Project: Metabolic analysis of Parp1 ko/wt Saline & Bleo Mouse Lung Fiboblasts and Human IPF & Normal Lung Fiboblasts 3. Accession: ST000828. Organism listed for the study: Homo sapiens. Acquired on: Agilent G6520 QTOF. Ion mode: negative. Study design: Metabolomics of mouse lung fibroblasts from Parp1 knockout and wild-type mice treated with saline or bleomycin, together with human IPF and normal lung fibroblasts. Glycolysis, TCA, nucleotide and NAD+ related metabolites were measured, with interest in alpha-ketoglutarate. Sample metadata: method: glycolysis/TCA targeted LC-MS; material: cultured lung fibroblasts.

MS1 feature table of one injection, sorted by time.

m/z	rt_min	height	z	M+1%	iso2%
152.936	22.64	7.6e2	-	-	-
424.006	22.64	7.0e2	-	-	-
226.942	22.66	7.2e2	-	-	-
1044.971	22.66	5.0e2	-	-	-
340.939	22.67	9.9e2	-	-	-
313.910	22.67	6.8e2	-	-	-
252.920	22.67	6.4e2	-	-	-
196.903	22.69	6.9e2	-	-	-
275.017	22.69	6.3e2	-	-	-
625.949	22.69	5.5e2	-	-	-
195.905	22.69	5.2e2	-	-	-
78.959	22.69	5.1e2	-	-	-
969.000	22.69	5.0e2	-	-	-
198.951	22.71	4.8e2	-	-	-
292.891	22.72	1.1e3	-	-	-
197.040	22.72	7.0e2	-	-	-
1008.001	22.74	7.9e2	-	-	-
378.989	22.74	6.5e2	-	-	-
909.054	22.74	5.2e2	-	-	-
440.877	22.76	7.5e2	-	-	-
709.941	22.76	4.9e2	-	-	-
989.016	22.76	4.9e2	-	-	-
156.943	22.77	9.7e2	-	-	-
545.954	22.77	8.6e2	-	-	-
171.136	22.77	6.9e2	-	-	-
121.031	22.77	5.5e2	-	-	-
229.008	22.77	5.3e2	-	-	-
372.967	22.79	1.0e3	-	-	-
275.014	22.79	5.4e2	-	-	-
402.922	22.79	5.3e2	-	-	-
236.990	22.79	4.9e2	-	-	-
129.091	22.81	4.9e2	-	-	-
209.933	22.82	1.0e3	-	-	-
322.932	22.82	5.9e2	-	-	-
274.881	22.82	5.4e2	-	-	-
261.057	22.84	9.5e2	-	-	-
287.909	22.84	8.4e2	-	-	-
439.875	22.84	5.4e2	-	-	-
249.034	22.86	7.9e2	-	-	-
380.902	22.86	6.9e2	-	-	-
398.863	22.86	5.0e2	-	-	-
487.285	22.87	6.8e2	-	-	-
1010.017	22.87	6.5e2	-	-	-
362.047	22.87	5.7e2	-	-	-
518.847	22.87	5.5e2	-	-	-
534.807	22.87	5.4e2	-	-	-
366.929	22.87	4.7e2	-	-	-
311.909	22.89	9.9e2	-	-	-
227.203	22.89	5.1e2	-	-	-
476.837	22.89	4.7e2	-	-	-
184.985	22.91	1.0e3	-	-	-
395.863	22.91	5.4e2	-	-	-
981.708	22.91	4.8e2	-	-	-
134.045	22.94	6.4e2	-	-	-
294.884	22.96	4.8e2	-	-	-
882.021	22.97	6.3e2	-	-	-
134.895	22.97	5.2e2	-	-	-
287.912	22.99	9.5e2	-	-	-
214.912	22.99	5.4e2	-	-	-
331.919	23.01	6.8e2	-	-	-
274.879	23.01	4.6e2	-	-	-
171.134	23.02	7.2e2	-	-	-
487.284	23.04	8.0e2	1	36	-
299.005	23.04	5.9e2	-	-	-
329.922	23.06	7.2e2	-	-	-
709.940	23.06	5.6e2	-	-	-
313.908	23.07	9.0e2	-	-	-
380.902	23.07	7.8e2	-	-	-
331.915	23.09	6.5e2	-	-	-
379.911	23.09	6.1e2	-	-	-
186.974	23.11	6.5e2	-	-	-
808.110	23.11	4.8e2	-	-	-
249.037	23.12	9.4e2	-	-	-
310.900	23.12	8.9e2	-	-	-
284.264	23.12	8.0e2	-	-	-
254.958	23.14	6.3e2	-	-	-
198.952	23.16	7.1e2	-	-	-
152.936	23.16	5.3e2	-	-	-
260.919	23.17	9.5e2	-	-	-
397.868	23.19	5.3e2	-	-	-
292.889	23.20	1.2e3	-	-	-
285.098	23.20	1.0e3	-	-	-
487.287	23.22	7.6e2	-	-	-
176.047	23.24	8.5e2	-	-	-
432.932	23.24	7.4e2	-	-	-
227.201	23.24	7.1e2	-	-	-
329.924	23.25	7.3e2	-	-	-
196.903	23.29	6.3e2	-	-	-
208.070	23.29	6.2e2	-	-	-
230.914	23.29	5.1e2	-	-	-
338.990	23.30	1.1e3	-	-	-
380.903	23.30	7.7e2	-	-	-
171.100	23.30	7.1e2	-	-	-
197.037	23.30	5.0e2	-	-	-
984.006	23.32	1.2e3	-	-	-
313.907	23.34	9.2e2	-	-	-
534.805	23.34	6.4e2	-	-	-
173.077	23.34	5.4e2	-	-	-
259.017	23.34	5.4e2	-	-	-
957.246	23.34	4.9e2	-	-	-
211.929	23.35	6.5e2	-	-	-
209.934	23.37	9.5e2	-	-	-
398.860	23.37	6.0e2	-	-	-
248.969	23.39	8.5e2	-	-	-
299.002	23.39	5.0e2	-	-	-
186.975	23.40	6.4e2	-	-	-
214.915	23.40	5.8e2	-	-	-
171.136	23.40	5.5e2	-	-	-
121.029	23.42	5.6e2	-	-	-
166.974	23.42	5.6e2	-	-	-
177.039	23.42	4.6e2	-	-	-
264.950	23.44	1.0e3	-	-	-
284.268	23.44	7.0e2	-	-	-
227.198	23.45	5.8e2	-	-	-
311.912	23.47	9.6e2	-	-	-
261.057	23.49	1.1e3	-	-	-
505.991	23.49	6.9e2	-	-	-
743.069	23.49	4.8e2	-	-	-
380.908	23.50	7.0e2	-	-	-
138.981	23.50	5.1e2	-	-	-
274.881	23.52	4.6e2	-	-	-
693.971	23.54	5.2e2	-	-	-
364.887	23.55	8.0e2	-	-	-
212.934	23.55	4.6e2	-	-	-
338.895	23.59	9.7e2	-	-	-
318.513	23.59	7.7e2	-	-	-
209.930	23.60	9.5e2	-	-	-
198.953	23.60	4.7e2	-	-	-
534.806	23.64	6.2e2	-	-	-
209.066	23.64	5.4e2	-	-	-
439.873	23.65	7.4e2	-	-	-
989.023	23.65	5.2e2	-	-	-
366.883	23.65	5.1e2	-	-	-
780.027	23.67	1.1e3	-	-	-
249.040	23.67	1.1e3	-	-	-
227.201	23.67	5.9e2	-	-	-
260.916	23.69	9.8e2	-	-	-
856.980	23.69	7.3e2	-	-	-
259.018	23.69	5.7e2	-	-	-
318.506	23.69	5.5e2	-	-	-
299.003	23.69	4.7e2	-	-	-
311.911	23.70	1.1e3	-	-	-
441.873	23.70	5.2e2	-	-	-
276.933	23.72	1.1e3	-	-	-
331.919	23.72	8.7e2	-	-	-
171.101	23.74	4.9e2	-	-	-
426.017	23.75	7.7e2	-	-	-
211.933	23.75	5.3e2	-	-	-
196.904	23.75	4.8e2	-	-	-
156.946	23.77	1.1e3	-	-	-
214.917	23.77	5.0e2	-	-	-
194.905	23.78	1.1e3	-	-	-
116.967	23.82	8.7e2	-	-	-
395.866	23.82	6.0e2	-	-	-
281.248	23.82	5.2e2	-	-	-
728.999	23.83	6.1e2	-	-	-
1040.315	23.83	5.4e2	-	-	-
380.907	23.85	8.2e2	-	-	-
518.848	23.85	6.3e2	-	-	-
196.905	23.85	5.0e2	-	-	-
241.217	23.85	4.9e2	-	-	-
983.991	23.87	1.1e3	-	-	-
338.993	23.87	8.9e2	-	-	-
505.986	23.88	6.2e2	-	-	-
276.929	23.92	1.0e3	-	-	-
329.925	23.92	7.3e2	-	-	-
176.976	23.92	5.5e2	-	-	-
623.923	23.93	6.5e2	-	-	-
311.456	23.95	9.6e2	-	-	-
198.952	23.95	5.6e2	-	-	-
510.911	23.97	5.6e2	-	-	-
442.017	23.97	5.1e2	-	-	-
121.031	23.98	6.6e2	-	-	-
177.037	23.98	5.0e2	-	-	-
193.053	24.00	8.9e2	-	-	-
543.951	24.00	5.3e2	-	-	-
211.928	24.00	5.3e2	-	-	-
248.972	24.02	7.0e2	-	-	-
318.507	24.02	6.5e2	-	-	-
866.002	24.02	4.7e2	-	-	-
194.908	24.03	1.1e3	-	-	-
285.100	24.03	9.0e2	-	-	-
518.848	24.03	5.4e2	-	-	-
171.101	24.03	5.2e2	-	-	-
184.985	24.05	6.5e2	-	-	-
397.866	24.05	5.6e2	-	-	-
982.298	24.07	8.8e2	-	-	-
402.920	24.07	5.7e2	-	-	-
214.916	24.08	7.3e2	-	-	-
272.883	24.10	1.1e3	-	-	-
505.995	24.10	4.7e2	-	-	-
261.056	24.12	8.9e2	-	-	-
274.881	24.12	6.2e2	-	-	-
287.912	24.13	8.4e2	-	-	-
380.905	24.13	7.5e2	-	-	-
212.933	24.15	4.8e2	-	-	-
299.007	24.17	5.4e2	-	-	-
364.887	24.18	9.2e2	-	-	-
176.980	24.20	6.9e2	-	-	-
256.235	24.20	6.9e2	-	-	-
